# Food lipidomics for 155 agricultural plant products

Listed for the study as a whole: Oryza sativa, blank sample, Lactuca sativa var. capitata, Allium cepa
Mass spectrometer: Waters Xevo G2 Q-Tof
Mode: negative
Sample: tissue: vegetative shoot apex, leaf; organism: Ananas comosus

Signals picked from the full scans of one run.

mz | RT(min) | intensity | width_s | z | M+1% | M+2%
320.712 | 13.66 | 4.5e2 | 2 | - | - | -
160.844 | 13.66 | 3.8e2 | 4 | - | - | -
210.947 | 13.66 | 4.7e2 | 2 | - | - | -
134.865 | 13.67 | 6.5e2 | 4 | - | - | -
162.838 | 13.68 | 4.0e2 | 5 | - | - | -
141.872 | 13.68 | 3.6e2 | 1 | - | - | -
195.809 | 13.68 | 4.9e2 | 3 | - | - | -
191.020 | 13.68 | 2.9e2 | 3 | - | - | -
189.864 | 13.68 | 4.4e2 | 2 | - | - | -
182.838 | 13.68 | 2.8e2 | 1 | - | - | -
206.969 | 13.69 | 5.8e2 | 1 | - | - | -
197.804 | 13.69 | 5.1e2 | 2 | - | - | -
257.816 | 13.69 | 3.2e2 | 3 | - | - | -
142.881 | 13.69 | 2.0e2 | 2 | - | - | -
107.027 | 13.69 | 2.3e2 | 2 | - | - | -
221.842 | 13.70 | 6.4e2 | 4 | - | - | -
232.762 | 13.70 | 2.0e2 | 2 | - | - | -
195.813 | 13.71 | 6.7e2 | 2 | - | - | -
162.842 | 13.71 | 3.9e2 | 2 | - | - | -
199.808 | 13.71 | 3.3e2 | 2 | - | - | -
182.918 | 13.71 | 3.2e2 | 3 | - | - | -
134.035 | 13.72 | 2.9e2 | 1 | - | - | -
160.844 | 13.72 | 2.8e2 | 2 | - | - | -
187.860 | 13.73 | 4.3e2 | 5 | - | - | -
132.866 | 13.73 | 7.1e2 | 3 | - | - | -
180.920 | 13.73 | 4.1e2 | 5 | - | - | -
322.720 | 13.73 | 3.8e2 | 2 | - | - | -
221.843 | 13.74 | 7.4e2 | 4 | - | - | -
197.810 | 13.74 | 3.9e2 | 3 | - | - | -
255.822 | 13.75 | 4.0e2 | 3 | - | - | -
257.818 | 13.75 | 2.3e2 | 4 | - | - | -
134.037 | 13.76 | 2.6e2 | 2 | - | - | -
174.960 | 13.76 | 4.4e2 | 2 | - | - | -
107.022 | 13.76 | 3.3e2 | 2 | - | - | -
141.869 | 13.76 | 3.6e2 | 3 | - | - | -
180.930 | 13.77 | 3.2e2 | 3 | - | - | -
109.042 | 13.78 | 7.9e2 | 2 | - | - | -
178.978 | 13.78 | 4.1e2 | 2 | - | - | -
189.856 | 13.78 | 2.2e2 | 3 | - | - | -
206.970 | 13.78 | 1.9e2 | 3 | - | - | -
133.017 | 13.78 | 3.4e2 | 2 | - | - | -
144.881 | 13.78 | 2.1e2 | 7 | - | - | -
320.717 | 13.79 | 4.3e2 | 1 | - | - | -
191.024 | 13.79 | 6.1e2 | 2 | - | - | -
174.954 | 13.79 | 2.8e2 | 2 | - | - | -
106.039 | 13.79 | 2.5e2 | 1 | - | - | -
221.846 | 13.80 | 6.0e2 | 3 | - | - | -
107.024 | 13.80 | 3.4e2 | 3 | - | - | -
109.040 | 13.80 | 6.9e2 | 3 | - | - | -
136.866 | 13.80 | 3.8e2 | 3 | - | - | -
195.813 | 13.81 | 4.1e2 | 4 | - | - | -
199.813 | 13.81 | 3.3e2 | 1 | - | - | -
324.714 | 13.81 | 2.7e2 | 5 | - | - | -
320.715 | 13.82 | 5.0e2 | 2 | - | - | -
137.013 | 13.82 | 2.9e2 | 2 | - | - | -
189.857 | 13.83 | 2.3e2 | 3 | - | - | -
142.881 | 13.83 | 2.6e2 | 2 | - | - | -
148.055 | 13.84 | 2.5e2 | 4 | - | - | -
165.900 | 13.84 | 2.2e2 | 3 | - | - | -
142.887 | 13.84 | 2.1e2 | 1 | - | - | -
134.866 | 13.85 | 6.9e2 | 12 | - | - | -
322.720 | 13.86 | 2.8e2 | 3 | - | - | -
132.867 | 13.87 | 6.5e2 | 8 | - | - | -
119.023 | 13.87 | 2.3e2 | 3 | - | - | -
162.840 | 13.88 | 5.1e2 | 2 | - | - | -
102.946 | 13.88 | 3.1e2 | 1 | - | - | -
136.863 | 13.88 | 2.2e2 | 5 | - | - | -
221.900 | 13.88 | 1.9e2 | 3 | - | - | -
255.824 | 13.89 | 3.5e2 | 3 | - | - | -
123.056 | 13.89 | 2.7e2 | 1 | - | - | -
144.881 | 13.89 | 3.5e2 | 3 | - | - | -
182.923 | 13.90 | 2.4e2 | 4 | - | - | -
136.859 | 13.91 | 4.3e2 | 2 | - | - | -
178.978 | 13.91 | 3.2e2 | 3 | - | - | -
142.881 | 13.91 | 2.2e2 | 4 | - | - | -
197.809 | 13.91 | 4.8e2 | 2 | - | - | -
320.719 | 13.91 | 4.8e2 | 2 | - | - | -
160.844 | 13.91 | 4.6e2 | 3 | - | - | -
191.017 | 13.92 | 3.9e2 | 1 | - | - | -
206.971 | 13.92 | 3.0e2 | 2 | - | - | -
121.042 | 13.93 | 5.6e2 | 1 | - | - | -
187.863 | 13.93 | 5.4e2 | 2 | - | - | -
180.922 | 13.93 | 3.5e2 | 2 | - | - | -
162.839 | 13.93 | 2.8e2 | 3 | - | - | -
322.717 | 13.94 | 6.7e2 | 2 | - | - | -
134.034 | 13.95 | 6.1e2 | 1 | - | - | -
197.806 | 13.96 | 7.0e2 | 2 | - | - | -
144.878 | 13.96 | 3.7e2 | 4 | - | - | -
187.859 | 13.97 | 5.9e2 | 2 | - | - | -
322.716 | 13.97 | 4.4e2 | 4 | - | - | -
109.039 | 13.97 | 3.8e2 | 2 | - | - | -
127.872 | 13.98 | 2.6e2 | 1 | - | - | -
143.868 | 13.98 | 2.3e2 | 2 | - | - | -
339.919 | 13.98 | 2.7e2 | 2 | - | - | -
214.884 | 13.98 | 2.2e2 | 1 | - | - | -
141.869 | 13.99 | 4.9e2 | 2 | - | - | -
125.873 | 13.99 | 3.6e2 | 2 | - | - | -
124.052 | 13.99 | 2.6e2 | 5 | - | - | -
178.976 | 13.99 | 2.4e2 | 2 | - | - | -
133.013 | 13.99 | 2.2e2 | 1 | - | - | -
206.967 | 14.00 | 2.6e2 | 2 | - | - | -
197.804 | 14.00 | 3.4e2 | 5 | - | - | -
219.849 | 14.01 | 7.1e2 | 4 | - | - | -
109.036 | 14.01 | 4.8e2 | 1 | - | - | -
100.932 | 14.01 | 1.9e2 | 2 | - | - | -
111.010 | 14.02 | 4.2e2 | 2 | - | - | -
197.809 | 14.02 | 6.7e2 | 6 | - | - | -
191.021 | 14.02 | 3.7e2 | 5 | - | - | -
136.862 | 14.03 | 3.0e2 | 1 | - | - | -
255.818 | 14.03 | 2.8e2 | 2 | - | - | -
134.863 | 14.03 | 5.9e2 | 1 | - | - | -
278.732 | 14.03 | 3.1e2 | 2 | - | - | -
206.973 | 14.03 | 2.9e2 | 3 | - | - | -
180.925 | 14.04 | 3.4e2 | 2 | - | - | -
136.055 | 14.05 | 3.4e2 | 2 | - | - | -
341.057 | 14.05 | 3.2e2 | 4 | - | - | -
187.865 | 14.05 | 2.5e2 | 3 | - | - | -
276.741 | 14.05 | 2.6e2 | 2 | - | - | -
134.867 | 14.06 | 4.7e2 | 2 | - | - | -
195.813 | 14.06 | 4.5e2 | 7 | - | - | -
132.869 | 14.06 | 3.7e2 | 7 | - | - | -
134.863 | 14.07 | 6.2e2 | 2 | - | - | -
187.862 | 14.07 | 3.5e2 | 1 | - | - | -
162.838 | 14.07 | 3.1e2 | 4 | - | - | -
295.043 | 14.07 | 2.5e2 | 2 | - | - | -
109.042 | 14.07 | 7.2e2 | 5 | - | - | -
133.015 | 14.07 | 3.3e2 | 3 | - | - | -
109.038 | 14.07 | 7.7e2 | 3 | - | - | -
189.855 | 14.07 | 6.0e2 | 2 | - | - | -
106.043 | 14.07 | 3.9e2 | 2 | - | - | -
178.977 | 14.07 | 3.5e2 | 3 | - | - | -
195.806 | 14.08 | 4.3e2 | 4 | - | - | -
142.885 | 14.08 | 2.4e2 | 2 | - | - | -
132.865 | 14.09 | 5.4e2 | 4 | - | - | -
141.867 | 14.09 | 2.4e2 | 7 | - | - | -
136.865 | 14.09 | 2.0e2 | 1 | - | - | -
320.720 | 14.10 | 4.9e2 | 4 | - | - | -
107.026 | 14.10 | 3.0e2 | 2 | - | - | -
324.710 | 14.10 | 2.8e2 | 2 | - | - | -
322.712 | 14.10 | 6.5e2 | 3 | - | - | -
255.824 | 14.10 | 4.2e2 | 2 | - | - | -
210.950 | 14.11 | 4.3e2 | 2 | - | - | -
318.721 | 14.11 | 2.6e2 | 4 | - | - | -
303.942 | 14.11 | 1.9e2 | 3 | - | - | -
160.839 | 14.12 | 5.5e2 | 2 | - | - | -
191.023 | 14.12 | 2.8e2 | 3 | - | - | -
341.049 | 14.12 | 2.5e2 | 2 | - | - | -
136.052 | 14.12 | 2.4e2 | 3 | - | - | -
206.969 | 14.12 | 2.5e2 | 3 | - | - | -
182.922 | 14.13 | 2.6e2 | 2 | - | - | -
297.867 | 14.13 | 2.4e2 | 1 | - | - | -
320.712 | 14.14 | 6.1e2 | 4 | - | - | -
303.937 | 14.14 | 3.3e2 | 2 | - | - | -
132.864 | 14.15 | 4.3e2 | 2 | - | - | -
178.979 | 14.15 | 2.8e2 | 1 | - | - | -
256.955 | 14.15 | 3.4e2 | 2 | - | - | -
142.882 | 14.15 | 2.6e2 | 3 | - | - | -
144.881 | 14.15 | 5.7e2 | 1 | - | - | -
214.879 | 14.16 | 4.4e2 | 2 | - | - | -
341.050 | 14.16 | 3.3e2 | 2 | - | - | -
160.053 | 14.16 | 2.0e2 | 1 | - | - | -
210.950 | 14.17 | 5.4e2 | 4 | - | - | -
261.899 | 14.18 | 4.6e2 | 3 | - | - | -
127.872 | 14.18 | 1.9e2 | 2 | - | - | -
339.919 | 14.19 | 5.0e2 | 3 | - | - | -
263.893 | 14.19 | 2.1e2 | 2 | - | - | -
260.933 | 14.19 | 1.9e2 | 1 | - | - | -
199.805 | 14.20 | 3.6e2 | 4 | - | - | -
122.036 | 14.20 | 2.3e2 | 3 | - | - | -
169.876 | 14.21 | 2.4e2 | 1 | - | - | -
257.816 | 14.22 | 5.4e2 | 3 | - | - | -
162.837 | 14.22 | 4.0e2 | 5 | - | - | -
136.862 | 14.22 | 2.1e2 | 2 | - | - | -
189.855 | 14.22 | 2.7e2 | 1 | - | - | -
191.022 | 14.22 | 2.7e2 | 2 | - | - | -
178.979 | 14.22 | 2.4e2 | 3 | - | - | -
299.005 | 14.22 | 2.7e2 | 2 | - | - | -
261.892 | 14.22 | 2.3e2 | 3 | - | - | -
121.039 | 14.23 | 2.5e2 | 3 | - | - | -
116.025 | 14.23 | 3.9e2 | 2 | - | - | -
111.010 | 14.24 | 3.6e2 | 2 | - | - | -
195.809 | 14.25 | 5.4e2 | 4 | - | - | -
144.880 | 14.25 | 4.1e2 | 3 | - | - | -
142.884 | 14.25 | 3.0e2 | 3 | - | - | -
221.841 | 14.25 | 5.5e2 | 2 | - | - | -
324.721 | 14.25 | 2.0e2 | 3 | - | - | -
322.717 | 14.26 | 5.8e2 | 3 | - | - | -
141.870 | 14.27 | 2.5e2 | 2 | - | - | -
255.822 | 14.27 | 4.0e2 | 2 | - | - | -
107.027 | 14.27 | 2.9e2 | 2 | - | - | -
221.844 | 14.28 | 7.1e2 | 4 | - | - | -
187.863 | 14.28 | 3.6e2 | 1 | - | - | -
141.867 | 14.29 | 4.8e2 | 2 | - | - | -
261.902 | 14.29 | 2.3e2 | 3 | - | - | -
257.826 | 14.30 | 3.1e2 | 1 | - | - | -
119.024 | 14.30 | 3.6e2 | 2 | - | - | -
324.716 | 14.30 | 2.0e2 | 2 | - | - | -
197.807 | 14.30 | 5.1e2 | 5 | - | - | -
125.873 | 14.30 | 2.4e2 | 2 | - | - | -
162.838 | 14.31 | 6.5e2 | 3 | - | - | -
257.819 | 14.31 | 4.2e2 | 2 | - | - | -
322.722 | 14.31 | 4.9e2 | 2 | - | - | -
255.827 | 14.31 | 2.4e2 | 2 | - | - | -
150.063 | 14.32 | 3.4e2 | 2 | - | - | -
191.018 | 14.33 | 3.2e2 | 2 | - | - | -
136.051 | 14.33 | 2.2e2 | 6 | - | - | -
141.872 | 14.33 | 1.9e2 | 2 | - | - | -
255.824 | 14.33 | 4.1e2 | 1 | - | - | -
259.816 | 14.33 | 3.2e2 | 2 | - | - | -
303.940 | 14.33 | 2.6e2 | 7 | - | - | -
100.934 | 14.34 | 2.4e2 | 2 | - | - | -
109.041 | 14.34 | 7.0e2 | 2 | - | - | -
132.868 | 14.34 | 4.6e2 | 2 | - | - | -
137.008 | 14.34 | 2.9e2 | 2 | - | - | -
160.845 | 14.35 | 5.3e2 | 1 | - | - | -
320.725 | 14.35 | 3.8e2 | 2 | - | - | -
144.881 | 14.35 | 3.6e2 | 5 | - | - | -
142.882 | 14.35 | 2.5e2 | 5 | - | - | -
199.809 | 14.35 | 3.6e2 | 4 | - | - | -
257.822 | 14.36 | 3.6e2 | 2 | - | - | -
187.860 | 14.36 | 2.9e2 | 5 | - | - | -
320.718 | 14.37 | 4.3e2 | 2 | - | - | -
125.873 | 14.37 | 3.5e2 | 2 | - | - | -
255.822 | 14.38 | 3.9e2 | 2 | - | - | -
148.050 | 14.38 | 2.6e2 | 3 | - | - | -
206.969 | 14.39 | 4.8e2 | 2 | - | - | -
199.804 | 14.39 | 4.5e2 | 5 | - | - | -
298.999 | 14.39 | 2.0e2 | 2 | - | - | -
197.806 | 14.40 | 7.9e2 | 1 | - | - | -
324.716 | 14.40 | 3.1e2 | 1 | - | - | -
221.841 | 14.41 | 6.1e2 | 3 | - | - | -
137.035 | 14.41 | 1.9e2 | 1 | - | - | -
178.974 | 14.41 | 2.1e2 | 1 | - | - | -
278.741 | 14.41 | 2.0e2 | 4 | - | - | -
221.845 | 14.41 | 6.0e2 | 3 | - | - | -
257.820 | 14.42 | 3.9e2 | 4 | - | - | -
255.821 | 14.42 | 3.6e2 | 2 | - | - | -
162.835 | 14.42 | 2.2e2 | 3 | - | - | -
121.040 | 14.42 | 4.3e2 | 1 | - | - | -
167.882 | 14.42 | 2.5e2 | 3 | - | - | -
223.845 | 14.43 | 2.0e2 | 3 | - | - | -
132.867 | 14.43 | 7.2e2 | 2 | - | - | -
189.858 | 14.43 | 4.0e2 | 1 | - | - | -
134.038 | 14.43 | 2.1e2 | 2 | - | - | -
320.715 | 14.44 | 6.0e2 | 1 | - | - | -
134.861 | 14.44 | 3.9e2 | 3 | - | - | -
295.043 | 14.44 | 2.4e2 | 3 | - | - | -
322.714 | 14.44 | 3.9e2 | 3 | - | - | -
210.951 | 14.45 | 5.8e2 | 1 | - | - | -
100.935 | 14.45 | 3.3e2 | 2 | - | - | -
180.926 | 14.45 | 2.9e2 | 2 | - | - | -
141.019 | 14.45 | 2.4e2 | 1 | - | - | -
187.863 | 14.46 | 3.4e2 | 6 | - | - | -
148.052 | 14.46 | 2.1e2 | 2 | - | - | -
324.711 | 14.46 | 7.1e2 | 1 | - | - | -
115.007 | 14.47 | 2.2e2 | 2 | - | - | -
136.050 | 14.47 | 3.2e2 | 2 | - | - | -
257.825 | 14.47 | 2.6e2 | 2 | - | - | -
303.939 | 14.47 | 2.1e2 | 4 | - | - | -
